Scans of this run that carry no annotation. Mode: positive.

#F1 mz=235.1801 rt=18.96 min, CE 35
[86.0550:999]
[87.1274:48]

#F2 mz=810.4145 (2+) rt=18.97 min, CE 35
[665.8575:65]
[666.4773:56]
[679.7604:268]
[680.5058:225]
[722.6823:145]
[728.1945:36]
[736.5353:999]
[737.5656:141]
[788.1120:150]
[793.4871:53]
[994.4007:37]
[1065.4464:85]
[1066.4802:38]
[1164.5012:187]
[1165.5476:118]
[1166.5596:26]
[1221.4773:83]
[1222.4858:52]

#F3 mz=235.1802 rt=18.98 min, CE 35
[86.0379:999]
[87.0648:47]

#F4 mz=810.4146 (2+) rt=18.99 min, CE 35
[666.0571:124]
[679.8028:364]
[680.5770:304]
[722.6083:163]
[727.7259:60]
[735.7421:48]
[736.5987:999]
[737.5153:146]
[787.8500:120]
[788.4869:70]
[793.5411:61]
[994.4260:46]
[1065.3994:79]
[1066.4437:43]
[1164.5156:222]
[1165.5386:118]
[1221.4623:101]
[1222.5271:54]

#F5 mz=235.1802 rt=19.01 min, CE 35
[86.0383:999]
[87.0787:50]

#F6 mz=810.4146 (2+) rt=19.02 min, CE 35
[666.1042:281]
[679.8942:574]
[680.5420:463]
[722.6443:241]
[727.6744:85]
[736.3449:999]
[737.0659:866]
[787.8558:156]
[788.5862:157]
[793.4008:71]
[994.4224:72]
[1065.4968:139]
[1066.5244:76]
[1164.5038:339]
[1165.5654:159]
[1166.5117:62]
[1221.6471:179]
[1222.6022:64]

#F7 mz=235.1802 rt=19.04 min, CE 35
[86.0597:999]
[87.1155:53]

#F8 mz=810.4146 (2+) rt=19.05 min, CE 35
[665.7867:121]
[666.5082:178]
[679.4296:116]
[680.0713:926]
[680.9850:168]
[722.7022:232]
[727.7267:106]
[736.3912:999]
[737.0670:919]
[788.3405:361]
[792.8821:89]
[793.7060:136]
[994.4767:96]
[1065.4370:146]
[1164.5046:391]
[1165.4614:211]
[1221.4680:185]
[1222.5447:109]

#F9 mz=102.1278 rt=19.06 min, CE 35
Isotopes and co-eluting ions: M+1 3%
[58.9915:25]
[70.0868:267]
[72.0819:196]
[84.9855:999]

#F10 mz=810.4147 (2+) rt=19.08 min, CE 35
[666.1024:288]
[679.8265:606]
[680.5430:406]
[722.6063:232]
[723.4871:56]
[728.1061:66]
[736.3056:999]
[736.9790:999]
[788.2686:310]
[793.3243:65]
[994.3238:88]
[1065.5261:158]
[1066.4355:56]
[1164.4982:336]
[1165.4817:196]
[1166.4459:63]
[1221.4960:144]
[1222.4478:92]

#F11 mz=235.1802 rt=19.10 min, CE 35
[86.0153:999]
[87.0713:54]

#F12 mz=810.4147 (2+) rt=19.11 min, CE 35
[666.0646:195]
[667.0488:53]
[680.0400:867]
[680.9545:121]
[722.6664:241]
[727.7786:70]
[736.3757:999]
[737.0263:899]
[787.8250:149]
[788.5913:149]
[793.1140:134]
[794.0984:73]
[1065.3958:122]
[1066.3953:64]
[1164.4668:333]
[1165.5660:186]
[1221.5742:149]
[1222.5542:88]

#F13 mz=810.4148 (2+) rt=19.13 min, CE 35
[665.8752:99]
[666.6314:68]
[679.7481:298]
[680.5197:309]
[722.3537:85]
[723.0993:75]
[728.0192:49]
[736.5896:999]
[737.5344:139]
[788.0670:166]
[793.4103:44]
[994.3557:38]
[1065.4462:86]
[1066.4344:42]
[1164.5248:211]
[1165.5743:111]
[1221.5166:91]
[1222.6042:57]

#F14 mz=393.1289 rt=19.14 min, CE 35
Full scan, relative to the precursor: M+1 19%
[213.1351:999]
[231.0893:575]
[375.1039:272]

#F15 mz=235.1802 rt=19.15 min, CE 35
[86.0473:999]
[87.1689:57]

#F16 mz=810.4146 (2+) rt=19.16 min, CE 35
[666.0345:239]
[680.0262:942]
[681.0881:137]
[722.6331:230]
[723.4175:59]
[728.1172:74]
[736.3216:999]
[737.0706:913]
[788.0911:310]
[793.3548:75]
[994.3623:78]
[1065.4099:154]
[1066.4305:62]
[1164.5676:326]
[1165.5416:183]
[1166.4819:62]
[1221.5679:151]
[1222.5195:82]

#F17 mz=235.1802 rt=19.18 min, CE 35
[86.0430:999]
[87.0534:54]

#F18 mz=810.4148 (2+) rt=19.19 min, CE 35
[666.1126:234]
[679.7556:428]
[680.5737:493]
[722.6138:195]
[723.5210:67]
[727.6248:65]
[736.3921:999]
[737.0306:712]
[788.0978:265]
[792.7520:43]
[793.6779:85]
[994.4128:66]
[1065.4829:128]
[1066.4855:79]
[1164.4818:301]
[1165.5422:156]
[1221.5430:135]
[1222.6101:82]

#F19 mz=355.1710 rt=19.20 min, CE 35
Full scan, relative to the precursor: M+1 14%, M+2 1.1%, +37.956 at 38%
[132.0592:346]
[166.1258:51]
[176.0141:999]
[180.0529:26]
[192.9623:23]
[237.0068:41]
[310.0726:38]
[331.7485:32]
[336.2506:26]
[336.9661:107]
[337.6621:410]
[345.7697:36]

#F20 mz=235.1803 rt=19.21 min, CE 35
[86.0148:999]
[87.1564:45]

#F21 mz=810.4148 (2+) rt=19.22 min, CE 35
[665.9224:114]
[666.6956:96]
[679.8197:354]
[680.5415:280]
[722.6531:125]
[727.7316:43]
[736.5801:999]
[737.4828:152]
[787.8539:107]
[788.4786:127]
[793.2044:62]
[994.4557:46]
[1065.5059:81]
[1066.4829:41]
[1164.5742:204]
[1165.5396:119]
[1221.4781:112]
[1222.4998:57]

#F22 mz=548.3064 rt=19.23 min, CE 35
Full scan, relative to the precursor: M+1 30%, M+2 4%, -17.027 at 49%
[325.8940:130]
[350.9828:461]
[365.7651:124]
[368.8908:183]
[410.9879:179]
[411.7163:144]
[452.1509:422]
[461.6773:450]
[499.1215:171]
[503.5034:122]
[508.7957:359]
[530.2549:220]
[530.8624:999]
[531.6841:136]
[532.8077:131]
[536.0142:139]
[536.8151:217]
[538.8423:437]

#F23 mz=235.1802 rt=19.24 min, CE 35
[86.0700:999]
[87.0233:54]

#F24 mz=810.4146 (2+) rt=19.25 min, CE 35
[308.1674:66]
[666.0570:237]
[679.7946:504]
[680.5052:468]
[722.6766:224]
[727.7361:71]
[736.3529:999]
[737.0177:766]
[788.0891:250]
[792.7918:49]
[793.5361:125]
[994.4092:68]
[1065.4678:143]
[1066.5150:77]
[1164.4519:308]
[1165.5654:180]
[1221.5972:149]
[1222.5835:79]

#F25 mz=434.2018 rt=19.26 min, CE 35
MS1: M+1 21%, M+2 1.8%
[107.0636:85]
[191.0302:231]
[209.1928:269]
[227.1588:999]
[254.2348:283]
[254.8582:463]
[266.0556:71]
[266.9659:220]
[267.9076:468]
[268.7284:860]
[272.9779:62]
[303.1388:114]
[309.1376:131]
[353.2262:173]
[371.2114:209]
[415.3963:163]
[416.2314:222]
[416.8960:72]

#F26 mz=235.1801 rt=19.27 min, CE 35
[86.0370:999]
[87.0573:53]

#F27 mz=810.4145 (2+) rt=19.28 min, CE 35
[666.1453:152]
[679.8595:310]
[680.5387:237]
[722.6237:146]
[727.7111:66]
[736.5513:999]
[737.5300:133]
[788.1365:158]
[789.0308:42]
[793.3732:47]
[994.3462:47]
[1065.5200:88]
[1066.6233:38]
[1164.5005:180]
[1165.6101:94]
[1166.6117:34]
[1221.5667:95]
[1222.5398:51]

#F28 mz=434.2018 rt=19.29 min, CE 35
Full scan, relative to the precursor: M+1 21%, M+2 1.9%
[107.1143:178]
[191.1881:83]
[209.1625:271]
[227.0300:681]
[248.0647:61]
[253.0749:132]
[253.9285:331]
[254.7412:999]
[265.8773:117]
[267.1011:298]
[267.7085:415]
[271.1797:78]
[303.2819:152]
[308.9205:141]
[353.1754:182]
[371.1875:146]
[415.2659:81]
[416.3588:441]

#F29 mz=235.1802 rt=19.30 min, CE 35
[86.0370:999]
[87.1416:62]

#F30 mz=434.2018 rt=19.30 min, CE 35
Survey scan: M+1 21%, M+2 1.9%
[107.1171:373]
[209.1603:236]
[227.1731:535]
[249.0678:135]
[252.8318:146]
[265.8125:132]
[267.2768:999]
[271.1515:119]
[272.8956:135]
[285.2992:119]
[294.2022:237]
[303.1917:572]
[307.9751:266]
[308.9846:450]
[371.0205:166]
[390.0808:773]
[416.3116:242]
[416.9525:233]

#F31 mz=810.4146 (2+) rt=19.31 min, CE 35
[308.1319:25]
[666.0014:150]
[679.8105:385]
[680.4268:155]
[722.3649:91]
[722.9904:40]
[727.7222:24]
[736.4577:999]
[788.0834:188]
[793.2516:68]
[801.6280:71]
[994.3450:60]
[1065.4171:89]
[1066.5403:26]
[1164.4846:233]
[1165.6187:83]
[1221.4790:138]
[1222.6594:28]

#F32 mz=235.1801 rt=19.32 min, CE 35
[86.0352:999]
[87.1076:54]

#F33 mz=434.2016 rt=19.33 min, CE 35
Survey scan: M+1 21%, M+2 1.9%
[128.8444:75]
[147.0192:114]
[164.1318:124]
[227.2372:135]
[249.2281:210]
[252.8933:179]
[265.9064:184]
[267.0459:999]
[285.8316:292]
[294.1394:74]
[303.1761:172]
[307.1312:124]
[308.3179:220]
[309.0482:386]
[310.6682:140]
[390.1055:494]
[415.6911:270]
[416.5031:479]

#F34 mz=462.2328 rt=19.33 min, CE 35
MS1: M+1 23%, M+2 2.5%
[201.2350:72]
[249.1848:77]
[255.0505:85]
[265.1896:100]
[314.0135:999]
[316.9907:126]
[329.2733:86]
[355.2043:90]
[356.0467:194]
[381.2932:102]
[389.9048:128]
[413.7474:113]
[414.8586:86]
[415.8669:72]
[417.3468:78]
[425.9991:85]
[443.2415:135]
[444.0997:84]

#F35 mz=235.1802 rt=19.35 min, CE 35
[86.0835:999]
[87.0490:51]

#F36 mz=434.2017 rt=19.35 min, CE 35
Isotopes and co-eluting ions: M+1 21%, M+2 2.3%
[107.1149:144]
[164.0564:65]
[235.0929:39]
[252.3179:43]
[259.0322:35]
[266.0365:117]
[266.8542:69]
[267.8431:999]
[271.1095:53]
[272.9988:125]
[285.7512:70]
[308.0536:65]
[308.9682:298]
[327.9089:36]
[390.0978:120]
[415.4002:76]
[416.3535:165]
[417.0292:38]

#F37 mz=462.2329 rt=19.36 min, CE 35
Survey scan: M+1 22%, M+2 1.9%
[243.1685:108]
[261.0638:89]
[265.2619:273]
[282.7001:132]
[314.0641:999]
[321.9744:96]
[329.0916:205]
[355.0883:170]
[356.1968:115]
[390.1067:376]
[399.7202:133]
[413.6975:88]
[415.1696:116]
[416.1613:100]
[443.1097:277]
[444.1230:163]
[445.2205:98]
[451.2145:94]

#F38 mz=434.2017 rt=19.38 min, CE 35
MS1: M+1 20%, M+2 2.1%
[107.1083:417]
[148.8579:217]
[249.0579:210]
[252.2181:166]
[252.9052:226]
[264.9732:167]
[265.9216:489]
[270.7203:165]
[272.8781:579]
[285.2225:149]
[285.9510:154]
[307.9815:382]
[309.0189:999]
[371.2164:205]
[390.2235:475]
[414.8419:160]
[416.1608:712]
[416.8244:261]

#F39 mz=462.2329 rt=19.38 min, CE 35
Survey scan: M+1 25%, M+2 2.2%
[243.1977:109]
[268.2672:139]
[282.2534:138]
[282.9896:182]
[314.0810:999]
[329.1716:191]
[335.3580:144]
[355.2047:189]
[389.9983:250]
[390.7749:112]
[403.1754:232]
[415.3480:148]
[418.1468:93]
[425.9034:332]
[427.1969:105]
[443.2696:120]
[444.1915:302]
[445.2063:102]

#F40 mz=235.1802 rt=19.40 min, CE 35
[86.0448:999]
[87.0820:47]

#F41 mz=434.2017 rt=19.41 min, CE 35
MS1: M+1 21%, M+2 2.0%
[163.9829:57]
[249.1526:124]
[252.8744:62]
[253.8672:295]
[254.7387:999]
[265.1104:59]
[265.9998:110]
[267.0332:252]
[270.9857:77]
[273.1252:140]
[294.2252:54]
[308.0313:180]
[309.0517:393]
[371.0880:63]
[390.1588:360]
[415.1085:95]
[416.1832:175]
[416.8289:124]

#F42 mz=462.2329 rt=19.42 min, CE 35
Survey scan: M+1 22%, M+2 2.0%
[235.2102:118]
[244.0099:140]
[308.2136:121]
[313.8660:999]
[320.1073:158]
[330.2524:139]
[379.8547:185]
[399.0434:136]
[403.0443:365]
[404.1513:108]
[416.3767:121]
[419.2285:178]
[421.0833:93]
[423.5217:113]
[425.9166:96]
[434.5065:146]
[443.9439:94]
[447.4370:155]

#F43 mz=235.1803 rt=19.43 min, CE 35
[86.0434:999]
[87.1479:60]

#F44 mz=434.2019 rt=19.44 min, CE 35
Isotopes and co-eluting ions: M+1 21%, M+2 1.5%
[107.0802:105]
[209.1785:410]
[226.8380:194]
[249.1818:207]
[253.7707:227]
[267.0346:177]
[268.3058:999]
[268.9968:460]
[271.0631:98]
[273.1336:90]
[294.1786:92]
[307.9004:182]
[308.9445:288]
[353.2022:100]
[371.0584:182]
[390.0805:778]
[415.3076:133]
[416.3392:257]

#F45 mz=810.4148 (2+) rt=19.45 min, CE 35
[439.2283:25]
[665.9758:138]
[679.9432:589]
[722.5505:159]
[727.7508:59]
[735.7795:48]
[736.4559:999]
[787.8093:160]
[788.5657:35]
[793.2202:110]
[801.6870:72]
[994.4626:51]
[1065.3837:108]
[1066.4673:28]
[1164.5022:246]
[1165.4688:56]
[1221.5200:99]
[1222.6167:26]

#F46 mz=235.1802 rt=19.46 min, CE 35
[86.0370:999]
[87.1081:49]

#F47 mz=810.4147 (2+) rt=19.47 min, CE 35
[666.1298:226]
[679.8724:664]
[680.5579:455]
[722.3464:133]
[723.1052:163]
[727.6439:93]
[735.7913:95]
[736.3931:999]
[737.0350:896]
[787.8299:180]
[788.6566:159]
[793.2867:129]
[994.4118:75]
[1065.4353:171]
[1164.5671:391]
[1165.5024:184]
[1221.5938:152]
[1222.4830:87]

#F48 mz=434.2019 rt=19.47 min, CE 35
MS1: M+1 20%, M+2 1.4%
[133.1520:86]
[151.0695:59]
[173.1428:108]
[175.1643:260]
[191.0722:254]
[209.1618:999]
[227.2813:235]
[248.0119:77]
[253.8051:80]
[266.8309:88]
[267.8181:210]
[271.0708:91]
[309.1861:74]
[353.0527:217]
[371.1924:225]
[415.2970:158]
[416.1997:282]
[425.0052:84]

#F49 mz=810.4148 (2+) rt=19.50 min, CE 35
[666.0867:152]
[679.8146:375]
[680.5955:289]
[722.3723:89]
[723.1740:83]
[727.7609:40]
[736.5689:999]
[737.4530:149]
[788.0955:131]
[789.0098:37]
[793.1341:75]
[994.3653:54]
[1065.4019:86]
[1066.4541:52]
[1164.4885:187]
[1165.5378:127]
[1221.5033:90]
[1222.5873:63]

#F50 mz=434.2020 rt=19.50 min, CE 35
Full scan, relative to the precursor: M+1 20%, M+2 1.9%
[133.1568:84]
[151.1449:53]
[173.2022:168]
[175.1916:198]
[191.1911:188]
[209.1463:999]
[227.2027:320]
[248.1544:49]
[254.2490:120]
[254.9145:104]
[267.8377:169]
[272.2185:75]
[353.2696:127]
[371.1912:210]
[388.2471:52]
[415.0818:119]
[416.1761:415]
[424.6953:67]

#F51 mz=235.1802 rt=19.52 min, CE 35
[86.0580:999]
[87.0661:52]

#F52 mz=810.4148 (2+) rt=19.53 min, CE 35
[665.8159:152]
[666.5916:124]
[680.0152:864]
[680.9515:142]
[722.4079:120]
[723.0396:122]
[728.1097:85]
[736.3288:999]
[737.0249:859]
[787.7443:92]
[788.4677:187]
[793.1547:132]
[1065.4078:149]
[1066.4353:63]
[1164.4998:304]
[1165.4889:182]
[1221.5396:125]
[1222.5192:76]

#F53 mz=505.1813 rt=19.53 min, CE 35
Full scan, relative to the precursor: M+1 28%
[153.9941:146]
[181.1026:999]
[199.0910:647]
[433.1815:21]
[443.2526:24]
[487.3369:35]

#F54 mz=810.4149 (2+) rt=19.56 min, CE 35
[666.0655:222]
[680.0254:858]
[681.0142:139]
[722.3869:133]
[723.0454:134]
[727.7205:86]
[736.3278:999]
[737.0468:858]
[787.8718:144]
[788.6832:154]
[793.4933:92]
[994.4011:85]
[1065.4553:150]
[1066.5758:69]
[1164.4590:323]
[1165.5205:165]
[1221.5199:139]
[1222.5331:98]

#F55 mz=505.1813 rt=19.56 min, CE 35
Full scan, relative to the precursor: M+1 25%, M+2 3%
[154.1048:130]
[181.1018:999]
[199.0668:622]
[433.2123:24]
[487.3021:31]

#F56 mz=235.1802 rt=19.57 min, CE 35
[86.0515:999]
[87.0605:51]

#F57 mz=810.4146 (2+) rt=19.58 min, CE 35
[665.8703:121]
[666.5381:105]
[679.7641:452]
[680.5360:392]
[722.6169:162]
[728.0930:75]
[736.4150:999]
[737.1000:601]
[787.8691:156]
[788.5845:142]
[793.1293:80]
[994.3652:61]
[1065.4628:134]
[1066.3877:70]
[1164.4779:262]
[1165.5532:168]
[1221.4979:147]
[1222.5438:79]

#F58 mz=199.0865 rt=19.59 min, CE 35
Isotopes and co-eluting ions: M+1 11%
[74.0806:32]
[158.0036:28]
[181.1030:999]

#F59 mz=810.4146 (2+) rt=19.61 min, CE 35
[665.8562:136]
[666.5626:129]
[680.0385:880]
[681.0446:142]
[722.6937:258]
[735.8249:92]
[736.4333:999]
[737.0438:877]
[787.8741:143]
[788.5359:190]
[793.6321:114]
[994.4069:83]
[1065.4248:148]
[1066.4336:95]
[1164.5704:329]
[1165.5106:189]
[1221.5095:164]
[1222.5552:100]

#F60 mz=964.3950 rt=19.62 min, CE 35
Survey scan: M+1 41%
[289.1516:32]
[491.3854:41]
[509.1719:112]
[527.2704:134]
[656.1805:184]
[671.3547:147]
[689.2465:271]
[800.2877:26]
[817.5914:207]
[818.2213:999]
[835.2097:133]
[859.9912:22]
[889.3077:30]
[910.3885:83]
[946.2680:37]

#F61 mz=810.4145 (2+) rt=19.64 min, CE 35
[665.9243:86]
[666.6102:52]
[680.0277:511]
[681.0021:98]
[722.6182:108]
[736.5989:999]
[737.5357:122]
[788.2700:170]
[792.8760:37]
[793.6183:66]
[994.3856:36]
[1065.4347:70]
[1066.4314:45]
[1164.5255:193]
[1165.5347:101]
[1166.4935:29]
[1221.4921:75]
[1222.5881:50]

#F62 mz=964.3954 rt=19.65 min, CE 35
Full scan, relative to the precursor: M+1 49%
[289.0220:41]
[491.2445:43]
[509.3422:94]
[527.1584:126]
[656.2584:194]
[671.3514:126]
[673.2419:27]
[688.6155:32]
[689.2354:274]
[743.3102:28]
[800.2214:25]
[817.6650:322]
[818.2681:999]
[835.2321:147]
[889.1644:25]
[910.3721:102]
[946.0744:43]

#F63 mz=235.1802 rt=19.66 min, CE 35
[86.0351:999]
[87.0927:51]

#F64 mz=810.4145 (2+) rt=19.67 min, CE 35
[665.8280:102]
[666.6349:80]
[679.8504:264]
[680.4673:297]
[722.5757:137]
[727.7752:54]
[736.5660:999]
[737.4532:172]
[788.0336:135]
[789.0201:45]
[793.2646:51]
[994.4984:35]
[1065.4836:94]
[1066.4531:47]
[1164.4637:187]
[1165.5255:119]
[1221.5255:79]
[1222.5620:52]

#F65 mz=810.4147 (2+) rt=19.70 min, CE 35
[665.8040:130]
[666.4978:141]
[680.0076:936]
[680.9808:132]
[722.4592:169]
[723.1719:105]
[727.6680:59]
[736.3360:999]
[737.0616:797]
[787.8044:150]
[788.6036:138]
[793.5742:127]
[1065.4630:165]
[1066.4792:79]
[1164.5686:331]
[1165.5322:173]
[1221.5342:140]
[1222.5293:94]

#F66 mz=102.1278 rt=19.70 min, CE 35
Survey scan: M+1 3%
[56.0049:87]
[70.0679:71]
[73.9782:999]
[85.0108:417]

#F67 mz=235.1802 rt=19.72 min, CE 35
[86.0375:999]
[87.1297:53]

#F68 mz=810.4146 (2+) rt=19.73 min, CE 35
[666.0647:145]
[679.8328:305]
[680.6038:269]
[722.6587:128]
[728.1083:43]
[736.5824:999]
[737.5200:112]
[788.0616:135]
[793.3647:35]
[794.0488:44]
[994.3624:39]
[1065.4312:78]
[1066.4683:47]
[1164.5034:178]
[1165.4946:99]
[1166.4971:33]
[1221.6016:85]
[1222.6144:44]

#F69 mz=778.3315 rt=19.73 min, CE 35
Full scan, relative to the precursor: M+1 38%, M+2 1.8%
[232.1518:36]
[268.1846:21]
[285.2410:29]
[313.2365:35]
[331.1196:41]
[434.1709:24]
[452.2183:119]
[470.2592:479]
[598.2339:40]
[614.2565:105]
[616.2625:34]
[632.0956:999]
[724.2567:63]
[742.2466:43]
[759.5757:22]
[760.2827:185]

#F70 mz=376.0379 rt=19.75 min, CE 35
[307.9271:999]
[308.9926:49]

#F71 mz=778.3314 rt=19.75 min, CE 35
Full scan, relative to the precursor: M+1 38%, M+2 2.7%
[232.0616:31]
[285.1873:24]
[313.1316:23]
[331.1361:39]
[452.1912:98]
[470.1770:436]
[471.1648:63]
[580.1304:21]
[598.0945:35]
[614.1841:86]
[616.2155:30]
[632.1690:999]
[633.2186:153]
[724.1774:42]
[742.0940:41]
[760.1553:110]
[761.1634:37]

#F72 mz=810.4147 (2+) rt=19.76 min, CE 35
[666.0120:229]
[679.4140:66]
[680.0241:656]
[722.3622:137]
[723.0459:40]
[727.6650:47]
[736.3151:999]
[736.9746:203]
[787.8417:163]
[788.4779:37]
[792.7589:45]
[793.4542:75]
[801.4676:40]
[994.4175:56]
[1065.4419:116]
[1164.5060:307]
[1165.6477:70]
[1221.4875:142]

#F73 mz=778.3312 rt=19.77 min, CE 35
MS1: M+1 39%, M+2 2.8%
[232.0918:39]
[285.2683:20]
[331.2053:42]
[452.1564:106]
[453.2665:23]
[470.2021:470]
[471.1888:104]
[598.2419:29]
[614.2360:93]
[615.2455:27]
[616.2051:32]
[631.5438:66]
[632.1520:999]
[633.1739:209]
[724.2326:50]
[742.0535:35]
[760.1370:136]
[761.2655:40]

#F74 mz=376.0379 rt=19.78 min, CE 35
[307.9982:999]
[309.0031:62]

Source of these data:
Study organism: Cucurbita maxima
MS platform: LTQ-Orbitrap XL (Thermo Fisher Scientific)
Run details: organism: Cucurbita maxima; treatment: boiled; isolate: KDRI2022_SE67_CM0001; tissue: fruit
Title: LC-MS analysis of boiled squash
Accession: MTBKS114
